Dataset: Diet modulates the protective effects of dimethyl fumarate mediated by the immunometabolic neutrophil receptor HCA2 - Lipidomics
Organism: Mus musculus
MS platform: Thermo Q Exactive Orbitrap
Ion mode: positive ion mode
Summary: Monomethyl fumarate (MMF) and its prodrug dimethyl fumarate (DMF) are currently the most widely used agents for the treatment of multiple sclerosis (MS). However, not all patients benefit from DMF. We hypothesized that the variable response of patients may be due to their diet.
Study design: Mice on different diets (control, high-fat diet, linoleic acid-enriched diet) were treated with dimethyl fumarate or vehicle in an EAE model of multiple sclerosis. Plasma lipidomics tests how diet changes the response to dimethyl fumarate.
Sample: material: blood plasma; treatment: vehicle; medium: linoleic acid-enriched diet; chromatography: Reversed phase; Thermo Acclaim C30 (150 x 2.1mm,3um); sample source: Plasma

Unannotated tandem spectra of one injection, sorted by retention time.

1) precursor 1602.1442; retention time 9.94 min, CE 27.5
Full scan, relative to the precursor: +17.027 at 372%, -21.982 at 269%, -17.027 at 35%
-----
146.982		459
184.074		999
348.176		66
537.202		86
623.502		567
635.499		394
649.521		94
650.523		85
747.499		251
759.501		237
773.495		92
806.578		245
818.572		148
951.592		101
-----

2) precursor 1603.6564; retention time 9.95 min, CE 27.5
-----
146.982		651
184.074		999
601.524		137
623.504		843
624.509		330
635.507		273
636.506		158
649.521		219
747.498		347
748.498		174
806.575		237
807.581		140
1202.992		97
1272.453		103
-----

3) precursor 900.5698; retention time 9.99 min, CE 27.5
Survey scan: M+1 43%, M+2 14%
-----
86.097		431
91.951		174
146.982		732
196.821		37
212.898		37
238.099		47
339.293		58
390.688		45
437.442		40
627.541		175
649.519		999
773.512		364
779.415		40
832.582		189
-----

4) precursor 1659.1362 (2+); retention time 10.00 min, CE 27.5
-----
261.828		321
301.321		408
310.077		410
330.678		384
623.507		999
624.507		644
649.520		809
796.601		515
806.575		945
2165.765		606
2496.372		560
-----

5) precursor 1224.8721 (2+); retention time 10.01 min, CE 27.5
-----
561.453		117
562.457		101
623.503		300
624.513		83
649.521		282
650.520		128
685.439		903
686.441		999
747.501		142
773.509		144
799.494		52
806.573		131
832.581		106
833.596		84
-----

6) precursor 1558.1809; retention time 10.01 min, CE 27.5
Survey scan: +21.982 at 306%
-----
146.982		221
171.535		52
184.074		999
185.077		85
186.078		70
208.468		58
252.930		66
254.768		71
283.553		59
301.395		84
592.534		96
623.505		153
806.575		117
866.104		87
-----

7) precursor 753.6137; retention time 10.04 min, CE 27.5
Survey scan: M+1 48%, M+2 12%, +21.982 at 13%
-----
86.097		39
125.000		10
184.074		999
-----

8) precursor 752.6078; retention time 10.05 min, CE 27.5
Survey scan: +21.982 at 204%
-----
57.070		33
71.086		34
85.101		27
86.097		34
86.105		11
91.950		21
125.000		12
184.074		999
611.530		10
-----

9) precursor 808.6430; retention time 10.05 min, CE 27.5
-----
86.097		54
91.954		13
125.000		14
146.982		23
184.074		999
625.509		17
-----

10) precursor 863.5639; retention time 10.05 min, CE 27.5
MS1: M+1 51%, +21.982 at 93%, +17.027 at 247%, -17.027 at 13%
-----
86.097		257
91.952		644
146.982		499
184.074		999
185.078		168
186.080		200
282.095		148
328.726		145
387.979		172
485.506		180
545.289		154
612.505		283
709.356		164
717.043		194
-----

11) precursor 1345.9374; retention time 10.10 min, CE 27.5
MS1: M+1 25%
-----
495.267		466
496.270		777
497.275		445
551.330		524
552.334		999
553.336		676
554.339		168
607.393		370
608.396		790
609.400		663
610.402		177
663.453		132
664.460		395
665.463		355
-----

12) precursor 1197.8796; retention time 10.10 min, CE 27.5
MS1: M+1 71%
-----
86.097		35
91.950		43
136.152		11
146.982		59
535.435		42
573.710		12
606.041		15
611.496		17
649.510		15
685.438		999
685.543		15
726.464		30
731.500		16
985.031		13
-----

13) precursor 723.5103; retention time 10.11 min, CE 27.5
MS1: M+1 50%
-----
55.029		59
57.070		21
60.056		20
383.141		21
439.204		159
495.268		999
551.330		765
607.393		341
663.455		59
-----

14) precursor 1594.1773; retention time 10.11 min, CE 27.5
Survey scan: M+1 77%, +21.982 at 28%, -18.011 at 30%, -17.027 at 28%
-----
124.999		21
146.982		44
152.757		11
170.617		12
184.074		999
184.098		20
185.076		14
198.089		16
221.887		15
329.548		15
408.263		14
449.419		19
731.503		18
1016.404		16
-----

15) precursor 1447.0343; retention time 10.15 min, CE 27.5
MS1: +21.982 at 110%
-----
125.001		22
153.089		17
184.074		999
185.078		68
721.890		24
1266.311		22
-----

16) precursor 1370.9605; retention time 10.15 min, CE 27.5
-----
439.203		193
486.456		206
495.264		842
496.271		551
551.331		999
552.329		410
607.389		722
608.396		714
663.451		510
664.457		297
911.887		168
1078.119		187
1213.875		157
1363.806		240
-----

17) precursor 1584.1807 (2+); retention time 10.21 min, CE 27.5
-----
611.510		154
623.503		999
624.508		314
731.496		289
735.498		122
747.493		523
748.501		224
757.517		214
785.597		132
794.580		150
799.609		117
806.571		661
807.575		284
816.595		115
-----

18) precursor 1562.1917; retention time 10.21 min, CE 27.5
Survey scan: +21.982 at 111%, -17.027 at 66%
-----
125.000		25
146.982		30
184.074		999
184.098		15
185.077		18
198.089		24
611.504		28
623.505		30
624.515		16
707.866		12
731.503		35
768.599		18
794.607		25
799.053		16
-----

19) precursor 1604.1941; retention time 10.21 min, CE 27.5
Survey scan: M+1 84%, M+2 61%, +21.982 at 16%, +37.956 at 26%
-----
146.982		147
184.074		999
198.089		48
623.503		281
624.505		118
649.520		92
650.528		31
747.490		100
748.510		34
773.511		32
794.601		38
806.572		95
807.574		36
832.593		33
-----

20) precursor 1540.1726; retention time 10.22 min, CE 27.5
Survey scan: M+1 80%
-----
125.000		35
184.074		999
185.078		21
198.090		17
341.426		11
574.469		11
600.673		11
623.499		18
768.587		14
989.696		12
1078.118		12
-----

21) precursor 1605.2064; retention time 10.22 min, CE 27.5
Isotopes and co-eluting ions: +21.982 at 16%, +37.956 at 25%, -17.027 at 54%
-----
146.982		107
184.074		999
185.077		48
198.090		56
623.503		135
624.508		87
625.509		32
637.521		26
649.523		40
650.522		42
747.492		50
748.503		37
806.574		38
807.571		27
-----

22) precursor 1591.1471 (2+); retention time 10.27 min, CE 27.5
-----
313.275		50
491.256		34
601.523		93
602.527		30
623.503		999
624.506		479
625.513		16
747.496		576
748.501		332
798.602		17
806.570		747
807.573		454
808.572		28
1591.135		17
-----

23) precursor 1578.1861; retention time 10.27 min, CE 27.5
-----
125.000		26
146.982		20
184.074		999
185.078		53
198.090		19
623.503		39
624.507		15
747.494		17
794.609		13
806.569		14
-----

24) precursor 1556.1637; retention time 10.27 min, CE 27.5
-----
125.000		26
184.074		999
198.090		18
772.590		24
784.589		27
-----

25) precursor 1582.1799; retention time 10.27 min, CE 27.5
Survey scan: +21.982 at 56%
-----
125.000		27
146.982		23
184.074		999
185.078		42
186.078		12
198.090		18
623.503		62
624.514		16
747.500		20
784.585		13
798.613		12
-----

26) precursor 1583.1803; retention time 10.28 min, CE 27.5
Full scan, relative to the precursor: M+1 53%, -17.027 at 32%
-----
125.000		30
146.982		34
184.074		999
185.077		63
198.090		22
623.503		86
624.504		39
731.500		27
747.499		29
784.591		13
785.592		14
798.609		12
806.574		26
807.569		13
-----

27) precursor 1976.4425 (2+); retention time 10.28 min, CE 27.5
-----
601.521		83
623.503		999
624.506		512
625.514		80
649.518		75
731.499		104
747.496		742
748.500		260
784.596		111
790.573		86
794.593		80
806.571		959
807.570		414
808.580		103
-----

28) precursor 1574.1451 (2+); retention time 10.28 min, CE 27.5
-----
607.509		158
623.503		999
624.512		256
630.169		122
731.501		498
747.498		740
748.503		195
784.590		159
785.599		125
790.569		379
806.574		597
807.578		260
832.586		161
3064.683		120
-----

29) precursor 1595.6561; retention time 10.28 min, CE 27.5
-----
125.000		30
184.074		999
185.077		65
198.090		17
623.503		16
784.588		11
785.590		12
810.603		11
811.605		14
-----

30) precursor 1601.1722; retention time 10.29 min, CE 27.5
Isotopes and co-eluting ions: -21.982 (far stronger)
-----
146.982		506
184.074		999
623.505		815
624.509		374
633.526		309
634.527		270
715.706		130
747.494		219
748.504		269
757.518		434
758.522		334
806.563		150
807.571		141
816.592		168
-----

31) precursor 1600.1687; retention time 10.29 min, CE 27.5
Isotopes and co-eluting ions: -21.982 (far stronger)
-----
146.982		367
184.074		999
185.077		129
198.088		107
623.502		514
624.510		195
633.525		278
747.500		166
748.502		91
757.514		302
773.495		89
806.571		222
816.590		126
1539.156		82
-----

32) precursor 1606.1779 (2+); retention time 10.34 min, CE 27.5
-----
623.504		999
624.505		675
625.515		285
649.522		351
673.518		250
747.494		635
748.502		324
772.582		596
784.586		309
797.511		243
806.569		702
807.576		451
834.601		655
856.590		220
-----

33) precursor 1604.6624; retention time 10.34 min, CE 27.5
-----
125.000		30
146.982		72
184.074		999
185.077		37
198.090		42
623.503		122
624.508		49
649.523		34
650.525		17
673.518		45
747.500		46
773.520		15
806.571		38
807.577		17
-----

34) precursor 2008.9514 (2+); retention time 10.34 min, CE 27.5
-----
623.503		999
624.506		453
649.521		237
673.522		329
674.520		141
747.496		668
748.499		293
773.520		144
797.510		202
806.570		987
807.575		380
832.579		192
856.586		208
857.595		129
-----

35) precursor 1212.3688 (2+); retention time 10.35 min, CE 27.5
-----
184.074		287
623.502		999
624.503		513
625.512		122
649.520		420
650.526		270
673.523		125
747.498		379
748.498		243
773.510		89
806.568		571
807.572		322
832.591		239
833.592		174
-----

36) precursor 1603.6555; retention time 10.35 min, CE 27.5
-----
125.000		30
146.982		77
184.074		999
185.077		51
198.090		36
623.501		157
624.508		57
649.520		74
673.521		28
747.498		52
773.513		26
806.565		61
832.588		24
835.602		24
-----

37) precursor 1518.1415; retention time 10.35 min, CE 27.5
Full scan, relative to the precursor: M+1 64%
-----
125.000		39
174.726		11
184.074		999
198.091		20
315.769		10
562.066		12
734.566		18
784.579		11
968.918		10
-----

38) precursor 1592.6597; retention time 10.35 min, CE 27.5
-----
125.000		27
146.982		106
184.074		999
198.089		39
623.502		172
624.506		158
625.511		70
649.520		26
747.497		60
748.501		60
749.509		29
806.575		40
807.580		44
808.587		26
-----

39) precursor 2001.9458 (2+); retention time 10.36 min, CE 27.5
-----
623.505		784
624.505		236
649.521		369
673.517		272
747.494		499
748.502		199
784.592		170
797.517		337
806.570		999
807.577		473
808.572		183
832.592		196
857.595		264
1796.428		182
-----

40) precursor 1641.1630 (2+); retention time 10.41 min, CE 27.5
-----
623.503		706
624.506		365
649.521		74
651.538		95
673.520		999
674.521		612
747.495		406
748.499		237
797.512		520
798.515		386
806.570		404
807.573		321
856.585		494
857.590		329
-----

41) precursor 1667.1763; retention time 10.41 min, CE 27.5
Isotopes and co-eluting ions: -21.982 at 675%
-----
146.982		475
184.074		922
198.089		124
649.518		755
650.521		348
673.519		999
674.521		724
773.514		238
797.513		357
798.515		225
832.587		145
833.590		115
856.587		216
857.589		114
-----

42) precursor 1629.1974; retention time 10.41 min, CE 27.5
-----
146.982		146
184.074		999
185.078		48
198.090		41
623.504		127
624.507		41
649.518		84
651.546		48
673.518		246
674.523		113
747.505		53
797.512		85
806.575		42
856.593		46
-----

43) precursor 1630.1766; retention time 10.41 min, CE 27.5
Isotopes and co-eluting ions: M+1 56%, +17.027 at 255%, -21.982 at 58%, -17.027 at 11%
-----
125.000		31
146.982		97
184.074		999
185.077		75
198.089		42
623.503		80
624.507		41
649.516		88
650.524		42
673.519		136
674.521		78
747.498		48
797.516		48
798.517		31
-----

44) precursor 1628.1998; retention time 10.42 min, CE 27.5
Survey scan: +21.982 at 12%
-----
124.999		30
146.982		117
184.074		999
198.089		47
507.330		33
507.397		33
623.503		81
649.519		62
651.537		30
673.520		205
674.526		28
747.501		28
797.513		58
856.577		34
-----

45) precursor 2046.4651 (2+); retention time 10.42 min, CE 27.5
-----
623.503		379
624.507		147
649.518		340
673.521		999
674.523		339
747.497		207
773.511		172
797.513		645
798.511		228
806.572		315
807.572		139
832.585		206
856.586		725
857.592		340
-----

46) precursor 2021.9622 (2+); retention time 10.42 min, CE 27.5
-----
623.501		610
649.516		452
673.521		999
674.525		504
747.492		365
773.512		278
797.509		765
798.514		352
806.570		662
807.572		311
832.582		432
833.596		266
856.588		812
857.582		478
-----

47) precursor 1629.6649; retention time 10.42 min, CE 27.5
-----
125.000		37
146.982		135
184.074		999
185.077		48
198.089		42
623.505		75
624.511		52
649.521		63
673.521		188
674.523		117
797.516		81
798.518		60
856.591		49
857.590		39
-----

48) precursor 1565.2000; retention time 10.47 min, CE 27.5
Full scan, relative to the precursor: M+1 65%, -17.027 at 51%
-----
125.000		19
146.982		42
184.074		999
198.090		21
485.025		18
570.521		35
599.502		34
623.507		30
673.526		20
694.511		26
804.417		20
834.605		23
992.435		19
1275.507		21
-----

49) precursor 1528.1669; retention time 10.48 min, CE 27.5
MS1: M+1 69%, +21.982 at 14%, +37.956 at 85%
-----
125.000		31
146.982		39
165.204		16
178.519		14
184.074		999
198.090		20
207.445		16
366.403		18
371.314		16
599.499		20
780.864		16
1045.918		17
1429.922		17
-----

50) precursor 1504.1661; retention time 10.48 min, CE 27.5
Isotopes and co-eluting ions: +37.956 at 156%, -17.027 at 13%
-----
125.000		31
146.983		16
184.074		999
185.078		13
198.090		20
227.559		11
264.228		12
507.415		17
507.529		11
620.978		11
744.591		19
760.591		17
863.718		11
1149.953		12
-----

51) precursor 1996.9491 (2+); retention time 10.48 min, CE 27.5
-----
599.504		706
623.505		345
649.521		326
673.521		914
674.520		369
723.496		588
756.555		286
782.568		999
783.571		365
797.512		730
798.516		246
806.570		324
856.588		909
857.586		378
-----

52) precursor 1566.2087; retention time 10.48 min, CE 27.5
-----
146.982		344
184.074		999
185.077		65
198.090		64
573.490		82
577.518		79
599.504		221
623.502		260
649.522		133
723.498		132
747.493		104
756.557		60
782.572		142
806.572		68
-----

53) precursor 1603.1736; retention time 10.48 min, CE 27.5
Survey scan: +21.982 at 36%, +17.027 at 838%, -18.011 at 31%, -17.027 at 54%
-----
146.982		149
184.074		999
185.076		58
210.167		47
231.077		39
239.657		40
243.737		45
320.952		40
321.638		53
599.510		134
673.521		134
797.523		69
875.441		63
-----

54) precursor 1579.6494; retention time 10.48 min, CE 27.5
-----
146.982		180
184.074		999
185.077		63
198.089		48
570.525		30
577.523		78
599.503		163
600.505		47
623.502		57
649.513		32
673.520		121
723.497		109
724.515		31
782.574		105
-----

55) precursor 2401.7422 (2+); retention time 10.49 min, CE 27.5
-----
599.508		534
649.526		304
673.518		999
723.502		512
756.554		277
782.571		921
783.580		516
797.504		570
798.523		323
806.567		277
807.584		236
832.590		239
856.590		971
857.599		239
-----

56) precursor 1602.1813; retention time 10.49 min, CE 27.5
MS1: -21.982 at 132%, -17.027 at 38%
-----
118.027		38
146.982		96
184.074		999
260.122		51
399.496		67
472.519		67
514.900		75
599.509		117
-----

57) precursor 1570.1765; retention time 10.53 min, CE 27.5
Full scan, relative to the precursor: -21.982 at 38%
-----
125.000		31
184.074		999
185.077		61
198.090		18
760.590		14
761.595		12
810.605		13
811.604		12
-----

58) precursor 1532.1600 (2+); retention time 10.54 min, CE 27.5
-----
478.332		93
504.344		215
577.521		253
578.526		107
599.504		809
600.504		314
723.496		748
724.500		289
760.588		634
761.594		275
772.595		122
782.568		999
783.572		538
1532.167		102
-----

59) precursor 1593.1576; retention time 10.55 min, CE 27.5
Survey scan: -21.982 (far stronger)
-----
125.000		25
130.113		24
132.823		21
143.046		24
146.982		79
184.074		999
198.090		31
199.733		25
260.375		30
281.517		29
599.503		75
649.519		73
783.569		47
1307.143		42
-----

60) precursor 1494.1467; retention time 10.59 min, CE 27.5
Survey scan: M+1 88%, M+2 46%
-----
104.107		10
125.000		29
184.074		999
198.089		13
734.574		17
760.586		20
-----

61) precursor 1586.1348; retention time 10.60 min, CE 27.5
-----
125.000		32
184.074		999
526.567		12
760.593		24
763.684		12
-----

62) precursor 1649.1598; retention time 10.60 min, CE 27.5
-----
125.000		34
184.074		999
185.077		55
203.010		14
238.149		15
303.781		16
330.754		19
358.831		18
760.581		27
761.596		22
908.339		21
945.952		22
967.348		20
1340.829		26
-----

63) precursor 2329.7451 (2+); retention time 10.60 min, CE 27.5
-----
599.503		401
600.508		265
625.520		103
723.500		467
724.504		256
749.512		97
760.593		165
761.595		106
774.605		94
782.569		999
783.571		432
808.588		246
2614.217		94
3020.397		90
-----

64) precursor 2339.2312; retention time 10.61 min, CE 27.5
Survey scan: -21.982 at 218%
-----
163.016		134
171.622		169
184.074		999
227.947		185
412.880		201
440.184		218
458.466		197
533.515		204
582.392		246
599.504		347
723.493		285
782.575		359
1111.381		260
1234.922		258
-----

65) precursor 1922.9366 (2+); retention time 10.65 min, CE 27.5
-----
577.520		160
578.524		52
599.503		637
600.507		196
723.496		566
724.498		173
725.501		26
774.606		56
782.570		999
783.572		342
784.576		44
1542.159		66
1543.142		59
1544.161		22
-----

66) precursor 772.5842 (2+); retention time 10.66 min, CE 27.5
-----
125.000		21
184.074		999
185.077		23
-----

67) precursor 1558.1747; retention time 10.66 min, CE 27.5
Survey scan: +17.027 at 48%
-----
125.000		28
143.694		12
146.983		19
162.956		15
177.392		12
184.074		999
184.098		16
185.077		61
198.089		20
418.247		13
694.180		16
760.587		25
761.588		16
890.700		19
-----

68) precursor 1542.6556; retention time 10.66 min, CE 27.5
-----
146.982		947
184.074		159
188.009		22
198.090		84
441.238		19
467.255		44
577.520		375
578.523		52
599.503		999
600.506		122
723.496		588
724.502		87
782.570		589
783.570		74
-----

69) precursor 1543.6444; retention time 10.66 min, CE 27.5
-----
146.982		999
184.074		756
198.090		105
467.255		62
577.521		378
578.523		236
599.503		981
600.507		705
601.511		66
723.496		541
724.499		478
782.569		511
783.573		492
784.587		50
-----

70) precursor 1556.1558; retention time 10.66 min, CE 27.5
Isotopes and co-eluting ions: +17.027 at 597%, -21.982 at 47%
-----
146.982		492
184.074		999
577.523		181
599.502		514
600.511		281
625.527		117
626.522		105
723.492		321
724.513		105
749.509		96
782.576		428
783.572		88
808.591		107
1022.122		112
-----

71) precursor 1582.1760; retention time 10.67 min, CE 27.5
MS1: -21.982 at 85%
-----
124.477		19
125.000		30
170.434		22
184.074		999
185.076		23
198.089		40
339.380		29
751.605		40
812.678		38
-----

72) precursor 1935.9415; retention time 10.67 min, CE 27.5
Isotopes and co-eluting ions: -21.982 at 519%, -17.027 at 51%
-----
146.982		585
184.074		242
198.089		161
577.521		340
599.502		999
600.507		138
625.518		243
626.526		75
723.495		619
724.502		128
749.513		149
782.569		678
783.567		207
808.582		198
-----

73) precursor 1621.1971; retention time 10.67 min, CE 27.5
-----
126.143		20
167.542		24
184.074		999
185.078		42
205.902		31
317.724		33
686.886		41
739.401		52
846.843		39
1533.735		45
-----

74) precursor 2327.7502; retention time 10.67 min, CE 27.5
-----
184.074		999
198.089		197
577.523		176
599.503		653
625.519		139
723.495		410
724.495		91
749.506		94
782.569		672
783.576		118
808.586		153
850.758		92
1148.369		97
2269.010		112
-----

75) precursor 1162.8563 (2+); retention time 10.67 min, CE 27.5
-----
184.073		65
198.089		57
577.521		287
578.522		90
599.505		933
600.505		305
723.494		654
724.504		212
782.569		999
783.579		305
803.765		59
966.552		70
1079.102		63
1598.723		80
-----

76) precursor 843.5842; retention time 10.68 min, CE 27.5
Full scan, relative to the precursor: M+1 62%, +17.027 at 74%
-----
91.951		999
577.170		90
585.994		108
822.355		100
-----

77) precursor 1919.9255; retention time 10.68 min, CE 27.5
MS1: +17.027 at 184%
-----
184.074		999
198.089		247
478.330		353
504.346		444
739.466		154
754.194		134
779.566		284
780.071		165
953.428		122
1107.781		150
1159.349		204
1674.470		130
1681.047		153
1691.884		136
-----

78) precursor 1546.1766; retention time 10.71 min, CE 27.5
-----
125.000		26
184.074		999
198.090		20
760.587		21
786.606		27
-----

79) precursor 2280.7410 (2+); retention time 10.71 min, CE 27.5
-----
351.834		13
431.607		10
597.455		13
628.142		15
723.219		13
760.388		18
760.587		999
761.591		221
774.607		48
1520.168		241
1521.180		140
1648.765		22
2858.452		15
3142.571		18
-----

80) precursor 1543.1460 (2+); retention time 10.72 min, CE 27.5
-----
467.255		40
577.521		233
578.524		130
599.503		800
600.409		20
600.506		465
723.496		707
724.499		488
774.605		25
782.446		21
782.569		999
783.573		808
784.579		25
1543.154		42
-----

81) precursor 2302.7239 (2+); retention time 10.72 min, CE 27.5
-----
507.425		17
577.520		131
578.523		26
599.503		491
600.508		84
723.496		530
724.500		114
760.589		37
774.604		34
782.570		999
783.572		222
1542.150		89
1543.160		55
1594.800		16
-----

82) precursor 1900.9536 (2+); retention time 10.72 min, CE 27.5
-----
308.068		21
496.344		23
507.479		24
760.588		999
761.590		317
762.597		40
774.605		35
775.605		21
815.419		25
1520.173		200
1521.170		152
1522.181		42
2438.782		27
2780.786		29
-----

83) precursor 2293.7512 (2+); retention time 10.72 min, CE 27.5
-----
599.503		133
600.503		111
723.494		147
724.500		125
760.587		999
761.589		328
774.605		99
782.570		444
783.573		303
784.577		137
786.602		180
1520.169		246
1521.163		195
1546.188		130
-----

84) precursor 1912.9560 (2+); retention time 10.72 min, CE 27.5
-----
599.505		95
600.507		71
723.498		73
724.503		70
760.588		999
761.592		350
782.569		187
783.573		177
784.578		96
786.599		248
1520.176		195
1521.165		136
1546.184		95
1547.190		79
-----

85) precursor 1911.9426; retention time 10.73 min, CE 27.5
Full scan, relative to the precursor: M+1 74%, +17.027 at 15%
-----
146.982		121
184.074		999
185.077		30
198.089		69
577.521		65
599.504		225
600.509		73
723.496		150
724.500		47
760.590		53
761.595		23
782.569		238
783.571		74
784.573		14
-----

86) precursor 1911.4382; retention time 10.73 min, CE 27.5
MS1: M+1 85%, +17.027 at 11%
-----
146.982		104
184.074		999
198.089		68
577.518		93
599.503		260
600.507		40
676.951		23
723.498		166
724.502		38
760.586		88
761.594		35
774.604		31
782.570		249
783.572		62
-----

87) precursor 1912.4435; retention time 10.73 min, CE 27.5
-----
146.982		113
184.074		999
185.078		48
198.089		54
577.519		54
578.529		28
599.503		169
600.505		70
723.495		149
724.499		61
760.589		75
761.594		34
782.568		168
783.573		71
-----

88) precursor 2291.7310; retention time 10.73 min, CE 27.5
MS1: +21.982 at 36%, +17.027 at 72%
-----
184.074		999
184.098		18
185.077		32
198.089		49
424.025		19
577.522		63
599.502		261
600.509		67
723.495		185
724.500		28
760.589		64
782.569		298
783.578		67
1512.997		25
-----

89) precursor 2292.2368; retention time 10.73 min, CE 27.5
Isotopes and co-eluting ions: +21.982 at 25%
-----
184.074		999
185.077		35
198.089		50
577.523		64
599.505		204
600.506		63
723.495		161
724.494		77
760.593		71
761.592		32
782.568		253
783.577		88
1904.356		24
2155.249		25
-----

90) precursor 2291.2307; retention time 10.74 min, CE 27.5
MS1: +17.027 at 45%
-----
184.074		999
185.077		60
198.090		42
554.689		37
577.523		83
599.503		230
600.509		65
723.497		151
724.506		46
760.589		92
782.566		303
783.576		70
892.214		40
2004.210		42
-----

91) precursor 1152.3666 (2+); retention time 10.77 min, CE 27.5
-----
184.074		999
191.746		136
198.981		141
237.718		146
239.670		122
257.270		151
289.702		141
331.898		156
338.982		143
766.419		193
782.567		198
834.837		208
1025.414		185
-----
